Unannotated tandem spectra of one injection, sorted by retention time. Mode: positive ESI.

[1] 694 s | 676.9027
Large (above 20% of base peak): 200.953	226.954	336.934	362.924	404.914	430.916 | Medium (5-20%): 158.965	200.990	237.125	240.968	264.935	265.968	268.948	270.975	294.936	317.149	317.925	336.770	337.936	352.897	401.941	402.941	405.926	434.887	446.899	458.861	473.946	474.949	515.890	518.463	530.898	531.197	540.890	542.860	631.508	674.553

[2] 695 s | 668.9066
Large (above 20% of base peak): 226.953	362.923	430.910	498.895 | Medium (5-20%): 135.005	158.963	173.077	200.951	227.950	228.945	237.120	242.945	270.980	272.975	287.969	294.938	311.940	328.929	336.936	364.914	379.907	420.908	464.863	465.047	467.893	472.917	499.904	502.912	521.145	532.864	557.782	568.897	634.878	635.882	666.746	667.393

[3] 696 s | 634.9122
Large (above 20% of base peak): 158.962	226.950 | Medium (5-20%): 294.940	362.925	430.909 | Small (below 5%): 130.158	135.002	161.133	218.920	224.115	224.982	227.224	227.278	227.950	228.949	231.998	256.025	298.180	298.916	331.294	364.880	390.834	406.903	431.913	446.355	455.951	498.890	502.881	565.346	570.369	585.535	598.790	632.463	633.385

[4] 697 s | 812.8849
Large (above 20% of base peak): 150.126	226.949	336.919	404.913	430.906	469.913	472.896	474.949	514.872	540.880	608.865	676.848 | Medium (5-20%): 158.963	242.927	243.936	270.973	281.045	294.949	310.915	311.923	316.974	377.177	446.885	486.982	499.899	537.925	557.490	605.885	609.862	610.874	636.860	646.090	673.860	685.644	706.784	810.580

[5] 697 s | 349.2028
Large (above 20% of base peak): 123.042	124.086	179.062	193.009	217.033	236.129	335.170

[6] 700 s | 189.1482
Large (above 20% of base peak): 134.097	149.119	150.127	160.117	173.080 | Medium (5-20%): 90.992	118.967	120.081	133.074	135.095	147.090	159.102	173.109	174.114

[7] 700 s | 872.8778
Large (above 20% of base peak): 226.952	226.986	341.014	362.924	498.903 | Medium (5-20%): 158.962	200.963	227.959	240.973	294.942	334.930	336.918	363.387	404.922	430.910	431.955	447.912	448.907	490.930	501.953	528.898	530.877	566.885	568.906	591.179	594.261	599.863	610.954	626.832	667.850	744.834	771.830	801.700	804.824	830.810	869.553

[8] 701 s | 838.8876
Large (above 20% of base peak): 226.952	294.938	362.925	430.916	498.903 | Medium (5-20%): 158.965	160.968	198.951	200.944	223.090	295.930	364.933	422.899	430.224	431.037	431.916	442.885	495.748	498.175	537.921	542.918	556.862	566.882	566.897	583.900	634.871	635.869	694.833	696.791	702.859	757.955	770.871	771.870 | Small (below 5%): 280.994	294.972	305.159

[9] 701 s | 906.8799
Large (above 20% of base peak): 226.950	362.929	430.916	498.901	499.903	566.892 | Medium (5-20%): 90.975	158.963	197.981	227.962	228.949	241.131	243.926	250.885	279.129	294.941	299.012	363.915	421.897	422.887	431.912	432.931	479.184	501.869	567.893	568.892	633.201	647.473	650.733	703.864	704.947	746.896	769.091	770.839	771.859	903.585

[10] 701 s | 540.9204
Large (above 20% of base peak): 200.953 | Medium (5-20%): 129.990	132.988	135.003	196.031	201.949	226.951	230.919	242.926	243.951	244.885	265.971	270.970	278.153	295.157	309.121	309.160	314.138	336.933	352.189	367.104	383.099	406.839	421.856	446.928	472.351	496.360	510.340	538.364	538.595	539.353

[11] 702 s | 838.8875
Large (above 20% of base peak): 226.951	362.925	430.913	431.926	498.901 | Medium (5-20%): 122.098	158.962	200.952	211.098	233.050	270.980	294.939	295.947	330.027	336.935	352.900	363.924	364.928	378.910	420.903	499.081	499.210	499.281	517.372	564.812	566.892	612.789	634.870	635.877	662.486	668.864	702.839	702.901	706.870	788.852	829.748

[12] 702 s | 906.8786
Large (above 20% of base peak): 226.952	362.927	430.909	498.901 | Medium (5-20%): 158.961	174.941	227.958	242.923	243.941	281.935	294.942	336.928	352.887	353.055	363.935	364.925	431.003	431.919	432.964	434.929	464.922	469.163	472.912	487.917	500.901	549.764	566.888	567.893	607.608	634.874	702.857	704.866	705.875	718.905	801.845	838.837

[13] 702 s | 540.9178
Large (above 20% of base peak): 129.984	135.001	200.952	226.949 | Medium (5-20%): 90.974	140.954	158.966	159.964	174.954	175.959	201.952	204.101	206.946	207.095	213.100	244.943	249.144	263.158	265.965	266.185	271.150	276.935	278.185	282.270	298.922	311.185	330.902	333.198	336.929	337.041	367.229	440.283	478.817	480.281	507.806	523.287

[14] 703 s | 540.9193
Large (above 20% of base peak): 200.951 | Medium (5-20%): 106.948	113.891	129.987	158.959	174.936	200.983	202.983	203.066	226.955	231.098	247.902	268.940	283.271	300.308	302.111	312.162	316.835	348.895	349.185	360.933	366.905	378.934	381.196	497.318	518.138	538.503	539.357 | Small (below 5%): 135.003	202.060	204.167	251.118	270.944	474.113

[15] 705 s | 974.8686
Large (above 20% of base peak): 226.949	362.924	430.917	498.901	566.890	634.876	702.871 | Medium (5-20%): 158.963	228.955	242.927	294.936	352.081	363.929	366.224	410.106	420.896	431.913	432.907	434.731	465.104	470.938	499.908	500.942	567.863	567.897	578.503	635.879	638.848	639.024	770.861	787.859	795.801	830.800	886.539	907.885	913.982

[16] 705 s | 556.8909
Large (above 20% of base peak): 147.008	159.971	200.955	216.919	226.951 | Medium (5-20%): 134.999	158.964	162.941	175.959	181.091	217.939	218.913	231.089	239.967	284.999	285.026	292.237	294.166	298.916	299.911	306.896	347.150	366.906	418.177	422.879	434.885	500.372	515.374	515.487	521.805	524.860	532.355	547.980	554.343	554.385	554.535

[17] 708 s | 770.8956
Large (above 20% of base peak): 226.952	227.950	362.927	430.916 | Medium (5-20%): 158.965	226.998	235.132	289.104	294.936	382.914	497.161	498.909 | Small (below 5%): 200.957	216.926	290.263	296.947	336.917	363.963	384.942	398.245	399.211	430.833	430.986	431.913	454.901	472.899	479.265	479.334	490.867	492.844	534.854	544.521	570.591	572.918	669.579	699.465

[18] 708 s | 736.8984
Large (above 20% of base peak): 158.964	226.952	362.922	430.917	498.898 | Medium (5-20%): 216.918	271.110	294.934	336.939	354.908	402.945	404.909	420.878	430.964	431.920	432.901	446.880	447.911	451.858	462.860	463.867	463.905	464.862	465.222	520.336	530.875	531.339	543.036	568.886	598.831	601.017	603.087	635.894	702.862	733.626	734.910

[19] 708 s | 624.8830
Large (above 20% of base peak): 135.003	216.921	218.915	226.951 | Medium (5-20%): 158.966	183.062	200.957	208.954	217.918	217.941	225.005	227.958	230.936	239.901	250.147	265.964	270.982	285.125	294.945	313.185	336.917	348.228	354.885	378.917	379.914	405.923	420.886	423.307	476.003	487.227	559.455	587.824	621.520	622.597	623.327	623.375

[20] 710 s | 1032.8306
Large (above 20% of base peak): 158.966	200.948	226.950	265.960	268.962	283.984	285.939	291.003	336.920	362.926	430.917	475.039	510.927	556.861	558.860	624.848	692.843	760.826	1013.838 | Medium (5-20%): 90.974	282.009	420.895	482.520	540.891	590.114	608.856	634.869	642.911	697.025	702.843	761.480	762.557	825.831	830.785	931.814	1027.846

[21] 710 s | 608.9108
Large (above 20% of base peak): 200.952	226.951	270.974	336.929 | Medium (5-20%): 130.002	132.984	135.001	158.019	158.960	197.968	201.959	232.105	239.091	242.910	243.944	249.147	265.967	268.948	294.940	296.977	305.193	311.107	337.834	337.922	355.140	365.221	374.352	381.307	388.896	404.917	407.207	448.927	521.276	535.015	547.255	606.435

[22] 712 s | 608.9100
Large (above 20% of base peak): 200.952	226.948	227.953	270.981	294.938	336.926	337.928	404.913 | Medium (5-20%): 132.984	158.964	242.927	265.964	266.969	268.945	304.973	310.924	338.969	339.977	353.267	363.944	379.929	401.945	402.937	405.916	406.937	407.123	430.895	434.501	472.906	498.897	514.875	542.962	544.869	568.254	576.348	606.376

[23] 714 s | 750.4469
Large (above 20% of base peak): 226.951	709.378	710.379	711.378 | Medium (5-20%): 158.959	216.914	227.955	270.976	294.929	321.199	354.885	362.927	394.888	409.049	422.876	430.910	434.900	437.872	459.036	469.930	478.328	514.912	519.097	546.832	547.014	571.966	595.866	657.802	668.812	707.827	709.300	710.121	711.208	711.278	712.379	713.419

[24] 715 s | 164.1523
Large (above 20% of base peak): 134.098	135.104	149.119 | Medium (5-20%): 91.054	94.063	103.056	107.070	108.073	120.080	121.086	133.086	134.124	136.108	146.097	147.083	148.110	149.142	150.123 | Small (below 5%): 115.049	118.062	137.076	145.082	162.122

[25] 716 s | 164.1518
Large (above 20% of base peak): 134.097	135.104 | Medium (5-20%): 120.080	120.102	146.099	148.115	149.119 | Small (below 5%): 117.074	118.065	121.085	122.092	124.091	132.079	133.087	136.106	148.068	150.124	151.130

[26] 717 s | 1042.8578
Large (above 20% of base peak): 226.950	362.927	430.910	447.901	498.903	566.889	634.878	702.869	703.878	770.845	838.866 | Medium (5-20%): 200.953	227.957	265.966	270.981	294.934	295.100	377.132	402.984	415.257	431.917	447.948	468.769	473.014	499.908	511.214	567.904	568.349	685.445	692.811	718.872	795.948	838.821	838.849	924.259	974.806

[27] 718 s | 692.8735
Large (above 20% of base peak): 200.953	216.924	218.916	226.951 | Medium (5-20%): 147.999	158.966	168.992	179.102	201.956	217.007	217.109	228.967	239.977	269.966	270.971	282.907	282.947	284.922	285.934	286.962	295.048	336.931	337.197	337.932	352.901	353.053	410.853	420.883	432.917	434.891	447.906	566.888	570.861	592.411	689.531	690.435

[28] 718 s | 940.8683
Large (above 20% of base peak): 226.951	430.918 | Medium (5-20%): 158.959	243.948	294.932	294.956	295.943	362.935	378.010	379.222	380.941	420.877	447.915	448.049	462.872	464.882	464.916	469.946	498.900	506.881	514.879	540.895	566.892	569.260	574.867	634.891	642.880	674.862	692.832	702.851	703.871	705.842	735.319	762.424	763.804	884.811

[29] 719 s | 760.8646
Large (above 20% of base peak): 155.170	158.961	173.058	200.955	216.921	218.920	226.952	229.143	336.923	354.885	378.917	420.888	430.912	645.936 | Medium (5-20%): 265.962	294.940	309.067	333.963	352.896	353.091	362.928	363.909	379.901	399.202	411.406	422.882	425.132	431.961	434.865	472.945	499.897	502.892	548.820	549.099	647.393	759.348

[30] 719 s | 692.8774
Large (above 20% of base peak): 158.964	216.920	226.952	294.939	336.938	352.899 | Medium (5-20%): 135.005	200.948	227.946	228.950	242.916	261.143	265.954	268.967	281.928	337.157	351.045	353.903	354.891	362.930	363.925	366.255	372.110	398.046	404.910	420.876	421.911	423.154	430.907	439.213	472.898	476.909	504.773	545.496	570.889	660.836

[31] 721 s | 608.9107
Large (above 20% of base peak): 158.965	200.950	226.952	336.931 | Medium (5-20%): 129.986	135.010	159.966	172.977	225.112	230.933	242.930	243.934	265.955	267.977	268.935	270.976	276.991	288.999	294.930	300.962	337.936	341.211	352.901	358.863	430.907	434.795	436.889	446.926	449.808	471.225	518.834	538.371	576.396	606.899	607.329	607.395

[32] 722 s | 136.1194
Large (above 20% of base peak): 106.064	120.080	121.089	134.094 | Medium (5-20%): 104.050	107.067	122.091 | Small (below 5%): 91.039	91.058	93.069	94.068	95.086	103.056	105.065	109.081	117.058	118.064	119.074	123.153	133.085

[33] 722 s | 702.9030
Large (above 20% of base peak): 226.952	362.926 | Medium (5-20%): 158.961	227.954	294.937	430.910 | Small (below 5%): 200.952	243.935	292.924	318.939	363.932	364.926	366.204	430.128	463.246	490.881	492.867	521.213	566.907	600.930	641.838	642.720	655.809	685.436	699.482

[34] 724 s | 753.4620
Large (above 20% of base peak): 362.930	685.434	686.434	687.455	709.379	710.375	711.382	712.380 | Medium (5-20%): 158.968	268.965	336.922	344.870	351.948	369.229	375.929	396.896	404.915	421.896	426.268	439.147	447.907	451.211	472.901	514.898	515.892	558.703	566.891	599.807	607.401	620.478	684.534	685.763	686.008	688.607	704.041	740.835

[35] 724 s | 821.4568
Large (above 20% of base peak): 200.950	226.951	336.933	362.922	685.434	686.430 | Medium (5-20%): 156.136	158.961	161.104	206.891	265.951	270.984	276.978	294.940	363.929	394.876	420.872	472.894	474.961	482.958	495.060	495.299	498.916	540.822	548.397	551.169	551.295	601.193	608.893	610.933	617.077	619.200	636.875	687.578	714.807	782.748

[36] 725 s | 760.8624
Large (above 20% of base peak): 216.924	226.951	268.939	294.943	352.899	354.884	362.921 | Medium (5-20%): 151.124	158.963	159.969	200.951	205.049	217.026	218.927	227.946	237.111	265.964	270.200	286.913	338.926	379.926	404.908	420.889	421.896	430.911	437.182	472.905	488.884	489.964	490.867	490.903	511.823	582.889	608.862	610.879	676.855

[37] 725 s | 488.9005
Large (above 20% of base peak): 216.922	218.919	226.952	487.365 | Medium (5-20%): 115.074	125.096	129.984	158.961	174.941	200.958	218.121	227.949	283.984	308.900	314.222	352.906	353.020	353.272	353.927	355.651	362.920	375.374	381.285	430.314	469.801	486.367	487.327 | Small (below 5%): 194.060	298.922	366.878

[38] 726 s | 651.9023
Large (above 20% of base peak): 158.962	226.950	242.924	243.941	265.967 | Medium (5-20%): 107.972	156.983	200.952	202.954	227.953	242.960	244.934	266.982	294.927	296.108	296.159	297.277	311.916	313.976	362.928	364.933	369.070	379.922	396.881	401.932	404.927	429.134	430.905	462.883	514.403	529.456	556.833	593.441	605.148	649.429	649.530

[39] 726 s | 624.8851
Large (above 20% of base peak): 158.970	200.954	216.921	226.953	265.961	362.923	434.887 | Medium (5-20%): 135.005	148.979	163.073	200.045	217.073	217.930	218.915	227.953	230.928	243.939	283.988	291.207	294.950	309.170	329.164	335.207	336.930	336.998	345.065	352.907	353.920	366.902	394.874	423.849	425.855	435.910	556.491	572.853	592.863

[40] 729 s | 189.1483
Large (above 20% of base peak): 134.096	135.102	149.120	160.110 | Medium (5-20%): 106.905	118.963	122.094	132.080	135.953	143.070	148.115	150.120	155.064	170.088	173.110	174.118 | Small (below 5%): 175.110

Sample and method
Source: Acropora yongei
MS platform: maXis
Material: coral tissue extract
Extract: 70% methanol
Method: C18 UPLC, positive ESI, maXis Q-TOF
Title: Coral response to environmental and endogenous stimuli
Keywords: coral, bleaching, growth, ontogeny
